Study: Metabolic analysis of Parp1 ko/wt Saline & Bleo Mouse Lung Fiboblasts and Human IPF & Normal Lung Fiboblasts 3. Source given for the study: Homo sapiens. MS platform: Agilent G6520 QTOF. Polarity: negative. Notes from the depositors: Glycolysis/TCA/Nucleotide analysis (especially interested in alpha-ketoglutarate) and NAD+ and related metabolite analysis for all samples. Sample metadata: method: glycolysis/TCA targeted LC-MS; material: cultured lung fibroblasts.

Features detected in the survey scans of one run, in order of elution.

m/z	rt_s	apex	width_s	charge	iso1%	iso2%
152.933	1467	4.9e2	5	-	-	-
272.885	1468	1.1e3	13	-	-	-
395.866	1468	4.7e2	10	-	-	-
313.906	1470	9.7e2	25	-	-	-
331.917	1470	9.7e2	27	-	-	-
364.886	1470	6.8e2	18	-	-	-
156.943	1471	1.1e3	15	-	-	-
638.023	1471	5.2e2	24	-	-	-
194.904	1473	1.1e3	5	-	-	-
208.068	1473	6.8e2	7	-	-	-
534.811	1474	4.9e2	24	-	-	-
121.032	1474	4.8e2	10	-	-	-
276.930	1475	1.0e3	12	-	-	-
287.910	1475	9.1e2	141	-	-	-
128.037	1475	8.7e2	8	-	-	-
194.938	1475	5.3e2	9	-	-	-
882.033	1475	5.0e2	6	-	-	-
212.930	1476	5.8e2	16	-	-	-
581.959	1477	5.4e2	13	-	-	-
432.931	1478	7.9e2	94	-	-	-
152.936	1478	5.7e2	14	-	-	-
310.902	1479	8.1e2	51	-	-	-
230.918	1479	7.5e2	24	-	-	-
338.989	1479	7.1e2	25	-	-	-
143.106	1479	6.8e2	43	-	-	-
313.907	1480	1.1e3	84	-	-	-
116.967	1480	7.9e2	50	-	-	-
518.842	1481	5.5e2	30	-	-	-
211.930	1482	5.3e2	18	-	-	-
745.082	1482	4.9e2	18	-	-	-
194.909	1484	1.2e3	12	-	-	-
299.002	1484	5.6e2	12	-	-	-
230.916	1484	5.5e2	13	-	-	-
1080.001	1484	5.1e2	9	-	-	-
285.099	1485	1.1e3	28	-	-	-
744.584	1486	7.9e2	24	-	-	-
214.916	1486	5.8e2	6	-	-	-
426.023	1486	5.8e2	34	-	-	-
138.982	1486	4.7e2	14	-	-	-
209.935	1487	9.1e2	20	-	-	-
474.840	1487	8.8e2	116	-	-	-
372.970	1487	5.5e2	36	-	-	-
402.920	1487	5.2e2	15	-	-	-
335.902	1488	1.1e3	24	-	-	-
581.954	1489	6.0e2	64	-	-	-
866.005	1489	4.9e2	17	-	-	-
324.945	1490	1.2e3	84	-	-	-
337.897	1490	1.2e3	81	-	-	-
260.919	1490	9.0e2	32	-	-	-
693.968	1490	5.2e2	30	-	-	-
194.904	1491	1.0e3	51	-	-	-
638.028	1491	5.6e2	59	-	-	-
248.970	1492	5.6e2	31	-	-	-
157.122	1492	1.2e3	48	-	-	-
331.918	1494	9.4e2	25	-	-	-
116.963	1494	6.2e2	15	-	-	-
193.055	1494	5.9e2	15	-	-	-
856.974	1495	6.6e2	8	-	-	-
311.910	1496	1.1e3	49	-	-	-
261.057	1496	1.1e3	36	-	-	-
119.135	1496	1.1e3	138	-	-	-
249.038	1496	1.0e3	41	-	-	-
143.104	1496	5.2e2	13	-	-	-
989.015	1496	4.7e2	15	-	-	-
324.947	1499	9.2e2	15	-	-	-
521.983	1502	7.2e2	44	-	-	-
121.030	1502	6.2e2	7	-	-	-
198.952	1502	5.4e2	7	-	-	-
196.903	1503	4.7e2	31	-	-	-
310.898	1505	8.3e2	39	-	-	-
331.918	1505	7.3e2	16	-	-	-
284.266	1506	7.1e2	56	-	-	-
285.095	1507	7.2e2	8	-	-	-
882.016	1507	6.0e2	41	-	-	-
230.915	1509	6.7e2	15	-	-	-
397.866	1510	5.0e2	9	-	-	-
1005.969	1511	1.0e3	288	-	-	-
272.887	1511	7.8e2	8	-	-	-
130.086	1511	5.0e2	11	-	-	-
380.906	1512	7.4e2	30	-	-	-
177.038	1512	5.8e2	17	-	-	-
227.203	1512	5.1e2	9	-	-	-
208.071	1513	7.6e2	135	-	-	-
285.096	1514	9.7e2	21	-	-	-
186.971	1515	6.9e2	32	-	-	-
171.136	1515	6.3e2	42	-	-	-
259.919	1516	1.2e3	12	-	-	-
364.889	1516	5.9e2	53	-	-	-
173.077	1516	5.7e2	35	-	-	-
260.916	1517	8.6e2	17	-	-	-
329.918	1518	7.3e2	13	-	-	-
143.107	1518	6.0e2	72	-	-	-
121.029	1518	4.7e2	8	-	-	-
115.076	1520	8.0e2	34	-	-	-
248.971	1520	5.6e2	29	-	-	-
193.052	1521	9.3e2	32	-	-	-
211.931	1521	6.1e2	14	-	-	-
254.956	1521	5.5e2	8	-	-	-
299.006	1521	5.3e2	53	-	-	-
223.020	1521	4.8e2	10	-	-	-
